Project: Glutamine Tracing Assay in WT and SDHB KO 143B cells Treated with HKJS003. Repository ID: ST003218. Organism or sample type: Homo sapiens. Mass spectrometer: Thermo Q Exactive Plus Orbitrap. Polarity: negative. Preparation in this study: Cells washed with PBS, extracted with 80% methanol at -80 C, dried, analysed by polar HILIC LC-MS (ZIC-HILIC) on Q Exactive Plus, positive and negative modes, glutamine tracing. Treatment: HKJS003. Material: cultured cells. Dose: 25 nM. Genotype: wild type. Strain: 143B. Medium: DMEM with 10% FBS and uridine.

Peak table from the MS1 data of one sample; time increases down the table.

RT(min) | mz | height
5.05 | 83.032 | 7.4e4
5.05 | 152.082 | 7.3e4
5.05 | 137.054 | 7.2e4
5.05 | 112.998 | 6.9e4
5.05 | 97.028 | 6.7e4
5.05 | 154.025 | 5.7e4
5.07 | 96.055 | 3.6e5
5.07 | 115.014 | 2.3e5
5.07 | 155.045 | 1.1e5
5.07 | 109.003 | 1.1e5
5.07 | 215.068 | 1.0e5
5.07 | 149.082 | 9.5e4
5.07 | 220.084 | 9.3e4
5.07 | 153.066 | 7.3e4
5.07 | 169.123 | 6.6e4
5.10 | 193.073 | 1.5e5
5.10 | 106.036 | 1.2e5
5.10 | 207.088 | 9.7e4
5.10 | 121.003 | 8.9e4
5.10 | 250.085 | 7.4e4
5.12 | 108.056 | 3.6e5
5.12 | 214.073 | 3.2e5
5.12 | 201.078 | 3.1e5
5.12 | 156.056 | 2.9e5
5.12 | 199.073 | 1.9e5
5.12 | 172.051 | 1.5e5
5.12 | 227.105 | 1.4e5
5.12 | 212.057 | 1.3e5
5.12 | 219.088 | 1.2e5
5.12 | 215.093 | 1.1e5
5.12 | 197.058 | 1.0e5
5.12 | 113.023 | 8.6e4
5.12 | 270.111 | 8.1e4
5.12 | 125.071 | 7.9e4
5.12 | 256.096 | 7.3e4
5.12 | 281.116 | 7.3e4
5.12 | 241.072 | 7.2e4
5.12 | 273.111 | 7.0e4
5.12 | 180.041 | 6.7e4
5.12 | 292.141 | 5.5e4
5.13 | 296.127 | 8.4e4
5.14 | 237.089 | 3.0e5
5.14 | 117.019 | 3.0e5
5.14 | 89.014 | 2.9e5
5.14 | 243.100 | 2.2e5
5.14 | 223.074 | 1.7e5
5.14 | 266.116 | 1.4e5
5.14 | 119.035 | 1.4e5
5.14 | 253.085 | 1.3e5
5.14 | 257.116 | 1.2e5
5.14 | 192.077 | 1.2e5
5.14 | 190.062 | 1.1e5
5.14 | 228.932 | 9.7e4
5.14 | 254.105 | 9.1e4
5.14 | 244.120 | 8.6e4
5.14 | 206.046 | 7.7e4
5.14 | 260.115 | 7.4e4
5.14 | 206.163 | 6.8e4
5.14 | 283.095 | 6.6e4
5.14 | 256.120 | 6.4e4
5.14 | 226.092 | 5.7e4
5.14 | 283.131 | 5.7e4
5.14 | 221.068 | 5.5e4
5.17 | 89.017 | 3.4e5
5.17 | 160.061 | 2.9e5
5.17 | 91.039 | 2.6e5
5.17 | 103.998 | 9.1e4
5.19 | 288.986 | 2.1e5
5.19 | 270.976 | 2.0e5
5.19 | 189.057 | 1.5e5
5.19 | 269.979 | 6.7e4
5.19 | 221.104 | 6.3e4
5.22 | 92.033 | 3.3e5
5.22 | 228.089 | 2.7e5
5.22 | 226.073 | 1.9e5
5.22 | 226.083 | 1.4e5
5.22 | 267.100 | 1.3e5
5.22 | 106.048 | 1.0e5
5.22 | 264.101 | 9.3e4
5.22 | 97.110 | 8.6e4
5.22 | 227.093 | 8.2e4
5.22 | 126.055 | 8.2e4
5.22 | 113.060 | 8.2e4
5.22 | 287.990 | 7.9e4
5.22 | 240.871 | 7.6e4
5.22 | 199.098 | 7.6e4
5.22 | 229.073 | 7.4e4
5.22 | 111.044 | 7.2e4
5.22 | 234.100 | 7.2e4
5.22 | 285.111 | 7.2e4
5.22 | 268.132 | 6.4e4
5.22 | 245.116 | 6.1e4
5.22 | 276.100 | 5.9e4
5.22 | 229.109 | 5.9e4
5.24 | 115.020 | 2.5e5
5.24 | 71.013 | 2.4e5
5.24 | 162.959 | 2.2e5
5.24 | 192.997 | 1.4e5
5.24 | 122.966 | 8.9e4
5.24 | 155.071 | 7.0e4
5.29 | 146.045 | 2.7e5
5.29 | 133.065 | 8.6e4
5.29 | 140.034 | 5.8e4
5.31 | 123.019 | 3.8e5
5.31 | 115.014 | 3.5e5
5.31 | 76.987 | 2.2e5
5.31 | 100.998 | 1.9e5
5.31 | 137.046 | 1.7e5
5.31 | 141.030 | 1.6e5
5.31 | 232.084 | 1.5e5
5.31 | 123.030 | 1.5e5
5.31 | 72.992 | 1.3e5
5.31 | 73.016 | 1.2e5
5.31 | 283.164 | 1.2e5
5.31 | 137.071 | 1.1e5
5.31 | 99.044 | 1.0e5
5.31 | 231.100 | 1.0e5
5.31 | 164.115 | 8.5e4
5.31 | 148.070 | 8.1e4
5.31 | 113.023 | 7.5e4
5.31 | 74.992 | 7.5e4
5.31 | 236.079 | 7.0e4
5.31 | 124.059 | 6.8e4
5.31 | 226.092 | 6.1e4
5.31 | 108.027 | 5.7e4
5.34 | 221.012 | 3.8e5
5.34 | 89.050 | 3.6e5
5.34 | 88.997 | 2.4e5
5.34 | 103.039 | 2.0e5
5.34 | 89.035 | 1.7e5
5.34 | 190.051 | 1.1e5
5.34 | 206.163 | 7.4e4
5.36 | 112.998 | 1.2e5
5.36 | 313.931 | 9.8e4
5.36 | 238.085 | 9.6e4
5.36 | 226.109 | 9.5e4
5.36 | 140.071 | 6.7e4
5.36 | 304.053 | 6.6e4
5.38 | 94.003 | 3.8e5
5.38 | 209.949 | 1.8e5
5.38 | 94.040 | 1.2e5
5.38 | 152.001 | 9.5e4
5.38 | 121.003 | 9.3e4
5.38 | 135.944 | 8.3e4
5.38 | 85.003 | 8.2e4
5.38 | 151.070 | 8.1e4
5.38 | 169.123 | 7.1e4
5.38 | 139.062 | 7.0e4
5.38 | 97.110 | 6.1e4
5.39 | 552.298 | 6.4e4
5.41 | 117.020 | 2.8e5
5.41 | 107.037 | 2.5e5
5.41 | 219.077 | 1.8e5
5.41 | 167.057 | 1.6e5
5.41 | 89.028 | 1.4e5
5.41 | 180.077 | 1.3e5
5.41 | 201.089 | 1.2e5
5.41 | 207.088 | 1.0e5
5.41 | 149.082 | 9.8e4
5.41 | 170.079 | 9.5e4
5.41 | 168.077 | 8.8e4
5.41 | 88.003 | 8.2e4
5.41 | 99.044 | 7.5e4
5.41 | 145.086 | 7.5e4
5.41 | 122.966 | 7.3e4
5.41 | 219.007 | 6.5e4
5.41 | 215.057 | 6.0e4
5.41 | 276.044 | 5.7e4
5.43 | 215.064 | 2.1e5
5.43 | 241.084 | 1.9e5
5.43 | 177.041 | 1.7e5
5.43 | 96.044 | 9.0e4
5.43 | 258.100 | 8.8e4
5.43 | 268.096 | 8.2e4
5.43 | 111.044 | 6.3e4
5.43 | 183.138 | 5.8e4
5.44 | 253.121 | 8.5e4
5.48 | 188.045 | 3.9e5
5.48 | 284.161 | 5.8e4
5.50 | 183.067 | 4.0e5
5.50 | 212.094 | 3.8e5
5.50 | 117.020 | 3.0e5
5.50 | 89.014 | 2.8e5
5.50 | 164.082 | 2.5e5
5.50 | 158.071 | 2.3e5
5.50 | 199.073 | 2.1e5
5.50 | 199.062 | 2.1e5
5.50 | 185.046 | 2.0e5
5.50 | 242.105 | 1.9e5
5.50 | 115.029 | 1.7e5
5.50 | 182.047 | 1.6e5
5.50 | 172.051 | 1.5e5
5.50 | 215.093 | 1.5e5
5.50 | 117.045 | 1.5e5
5.50 | 170.046 | 1.5e5
5.50 | 197.083 | 1.3e5
5.50 | 122.071 | 1.3e5
5.50 | 187.073 | 1.3e5
5.50 | 212.057 | 1.2e5
5.50 | 190.062 | 1.1e5
